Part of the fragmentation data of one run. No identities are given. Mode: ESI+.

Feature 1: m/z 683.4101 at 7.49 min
683.409 100
133.087 3
227.199 2
681.394 2
121.063 2
680.899 1
681.438 1
680.409 1
680.459 1
247.208 1
265.136 1
617.361 1

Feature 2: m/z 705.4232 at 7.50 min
705.422 100
644.007 5
89.060 3
703.413 2
639.878 2
639.377 2
177.115 1
172.109 1

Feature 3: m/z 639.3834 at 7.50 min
639.382 100
227.199 5
636.372 4
177.111 3
637.353 2
507.290 2
155.101 1
391.186 1
407.198 1

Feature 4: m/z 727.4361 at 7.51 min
727.435 100
133.086 5
227.202 3

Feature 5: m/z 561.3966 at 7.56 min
561.397 100
227.128 13
171.101 8
371.245 8
125.096 4
541.336 4
189.110 3
127.112 3
415.233 3
397.217 2
372.251 2
135.078 2
559.347 2
143.105 2
228.136 1

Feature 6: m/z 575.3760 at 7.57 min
575.376 100
573.345 34
573.846 24
301.142 14
572.031 4
385.177 3
109.101 3

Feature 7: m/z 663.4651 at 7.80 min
663.465 100
661.408 2
200.954 2
622.028 2
345.234 2
226.954 1

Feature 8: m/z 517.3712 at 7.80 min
517.372 100
345.237 2

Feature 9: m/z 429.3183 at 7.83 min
429.317 100
311.293 12

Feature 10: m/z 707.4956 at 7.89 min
707.491 100
644.023 6
705.429 4

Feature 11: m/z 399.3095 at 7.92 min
399.309 100
343.221 14
311.301 9
344.225 6
283.263 5
373.226 4
194.934 4
355.213 4

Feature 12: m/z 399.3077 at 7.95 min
399.310 100
343.219 11
311.299 8
312.304 5
321.207 4

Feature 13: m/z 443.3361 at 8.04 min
443.333 100
389.168 7
315.099 7
179.067 6
259.033 6
197.080 4

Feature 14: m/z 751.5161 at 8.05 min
751.517 100
184.076 3
128.954 3
749.423 3
190.931 2
748.418 2

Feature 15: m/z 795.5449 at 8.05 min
795.543 100
184.076 13
607.553 5
793.471 5

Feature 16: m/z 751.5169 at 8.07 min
751.520 100
749.442 3
691.406 3

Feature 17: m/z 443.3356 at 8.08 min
443.334 100
315.097 10
389.170 10
181.084 5

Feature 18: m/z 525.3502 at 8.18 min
525.349 100
522.595 15
523.598 11
375.169 9
319.109 5

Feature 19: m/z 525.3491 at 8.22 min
525.350 100
375.173 6
522.602 6
523.598 4
319.113 3
121.064 3

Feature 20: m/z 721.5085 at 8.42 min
721.507 100
184.073 13
719.444 7
519.263 5

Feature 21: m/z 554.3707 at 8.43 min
554.371 100
551.632 19
195.099 4
551.381 3
552.638 3
485.249 3

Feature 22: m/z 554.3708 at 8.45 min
554.371 100
551.633 14
552.635 4
550.621 3
552.268 2
551.358 2
123.038 2
80.947 1

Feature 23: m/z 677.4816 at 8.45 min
677.480 100
675.424 3

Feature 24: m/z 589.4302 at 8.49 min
589.429 100
411.361 32
412.365 7
587.548 7
519.257 5
416.312 4
558.007 2
138.904 2
413.382 2
587.300 2
559.025 2

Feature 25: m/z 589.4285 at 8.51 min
589.428 100
411.362 28
587.555 9
412.364 8
558.020 2
416.302 2
165.088 2

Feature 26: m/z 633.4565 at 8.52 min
633.454 100
353.265 12
406.277 4
631.623 4

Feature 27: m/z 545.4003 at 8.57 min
545.403 100
543.365 4

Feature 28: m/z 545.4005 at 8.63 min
545.401 100
142.940 8
543.329 6
343.220 5

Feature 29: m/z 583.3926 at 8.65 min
583.391 100
311.296 28
283.265 14
558.011 9
581.295 6
312.303 3

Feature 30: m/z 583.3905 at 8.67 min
583.393 100
311.294 14
283.264 8
558.015 7
581.366 3
581.339 2
123.041 2
581.288 2

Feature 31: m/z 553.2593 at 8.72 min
553.258 100
550.628 85
551.632 46
551.350 4
420.190 4
419.184 3
298.338 3
421.193 3
550.551 2

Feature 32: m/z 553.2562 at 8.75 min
553.256 100
550.628 65
551.632 38
419.181 7
311.303 4
298.348 3
299.348 3
551.371 3

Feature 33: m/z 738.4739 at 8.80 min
738.474 100
735.461 4
133.084 4
735.429 3
736.471 2
333.183 2
128.953 2
341.290 2

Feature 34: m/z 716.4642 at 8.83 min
716.460 100
184.075 7
713.442 3
137.097 2
242.959 2
714.459 2

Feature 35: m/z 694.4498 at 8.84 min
694.447 100
691.492 3
283.263 3
216.923 3
692.438 2
132.990 2
226.953 2
144.076 2
691.413 2
692.484 2
311.300 2

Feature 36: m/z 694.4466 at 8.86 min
694.449 100
691.496 7
692.502 3
691.440 2
227.127 2
299.251 1

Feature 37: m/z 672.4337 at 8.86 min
672.434 100
283.263 3
133.085 2
669.433 2
371.365 2
149.131 1

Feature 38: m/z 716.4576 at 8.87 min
716.456 100
184.073 18
227.126 4
133.090 3

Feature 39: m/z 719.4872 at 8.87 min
716.461 100
716.964 74
719.490 51
184.073 37
717.459 32
717.963 7
226.954 4
650.427 4
650.932 4

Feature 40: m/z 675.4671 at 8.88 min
672.434 100
672.937 78
673.438 45
675.468 33
673.934 11
200.952 2

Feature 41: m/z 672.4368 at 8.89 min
672.434 100
89.060 2
283.262 2
133.085 2
669.617 2
284.260 2
669.331 2

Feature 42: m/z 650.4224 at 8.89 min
650.421 100
647.469 12
648.478 6
133.086 2
283.265 2
648.404 1

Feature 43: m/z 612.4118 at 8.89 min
612.415 100
283.263 10
284.266 4
610.561 4
255.236 3
610.450 3
95.089 2
128.951 2

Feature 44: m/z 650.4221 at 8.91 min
650.423 100
647.471 22
648.469 11

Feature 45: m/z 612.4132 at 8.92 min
612.414 100
283.264 7
284.268 3
200.951 3
610.599 2
558.014 1

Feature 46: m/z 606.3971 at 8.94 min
606.395 100
603.440 28
604.440 14
200.953 4
123.041 3
181.080 3
283.266 3
359.216 2
155.065 2
195.099 2

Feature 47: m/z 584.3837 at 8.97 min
584.381 100
311.296 20
558.016 13
283.262 7
139.075 4
284.271 4
195.108 3
581.370 3
582.378 3
323.155 3

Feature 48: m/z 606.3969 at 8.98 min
606.396 100
603.448 51
604.454 14
200.951 8
603.372 7
211.094 6
321.242 6
123.042 6
604.406 5
216.926 5
283.260 5

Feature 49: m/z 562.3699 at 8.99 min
562.369 100
559.419 59
310.311 45
282.280 30
560.417 22
559.134 14
327.334 13
309.332 10
281.291 7
560.124 6
531.326 5
123.042 4
311.314 4

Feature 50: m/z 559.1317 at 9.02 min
559.130 100
357.071 10
301.215 7
226.949 5

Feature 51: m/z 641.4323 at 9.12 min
641.434 100
311.297 9
283.266 7
638.607 5
639.421 5
638.392 3
171.105 3
312.297 2
415.232 2

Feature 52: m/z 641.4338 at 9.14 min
641.437 100
311.296 7
283.265 6
638.610 3
284.269 3
639.401 2
397.224 2
137.007 2
545.345 2

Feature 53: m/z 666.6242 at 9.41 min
666.622 100
311.296 44
312.297 16
663.424 8
283.263 8
184.888 7

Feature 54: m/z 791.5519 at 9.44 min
791.548 100
605.551 51
606.557 25
184.073 22
607.553 7
341.303 5
142.937 4
733.530 4
135.113 4
354.299 3

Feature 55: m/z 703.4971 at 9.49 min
703.497 100
699.980 14
184.075 12
700.485 11
701.477 5
387.250 5
700.980 4
226.951 4
701.414 3
605.543 3

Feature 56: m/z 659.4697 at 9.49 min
659.472 100
657.472 5
311.294 4
227.135 3
361.239 3
158.962 3

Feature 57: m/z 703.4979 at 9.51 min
703.497 100
699.982 58
700.483 33
184.075 20
700.977 9
701.418 6
387.247 5
699.482 4
701.523 4

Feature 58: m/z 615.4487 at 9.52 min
615.447 100
311.294 11
425.339 4
613.461 4
613.408 4
283.264 3
613.597 3
612.523 3
242.849 3

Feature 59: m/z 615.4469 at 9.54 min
615.446 100
329.245 9
123.042 7
612.592 6
283.266 5
425.344 5
311.147 5
613.420 4
613.343 4
311.296 4
427.373 4

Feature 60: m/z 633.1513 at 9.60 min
633.151 100
357.070 6
631.456 6
223.065 5
311.297 4
301.061 3
356.065 3
197.074 3
225.067 3
137.059 3
355.067 2
299.061 2
285.013 2

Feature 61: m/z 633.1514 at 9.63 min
633.150 100
357.071 7
631.424 6
73.046 4
301.059 4
311.298 4

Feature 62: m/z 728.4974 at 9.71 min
728.499 100
685.445 13
184.075 11
184.890 7
242.850 7
698.060 6
686.435 6
252.091 6

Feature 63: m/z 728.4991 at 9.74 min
728.497 100
195.005 6
685.434 6
184.074 5
587.558 4
628.542 3

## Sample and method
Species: Homo sapiens
Mass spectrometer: maXis
Study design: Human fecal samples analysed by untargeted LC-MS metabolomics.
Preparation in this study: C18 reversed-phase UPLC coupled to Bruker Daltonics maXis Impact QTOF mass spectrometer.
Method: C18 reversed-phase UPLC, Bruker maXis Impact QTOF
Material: feces
Title: ONR - Human- QTOF
Keywords: human, fecal
MassIVE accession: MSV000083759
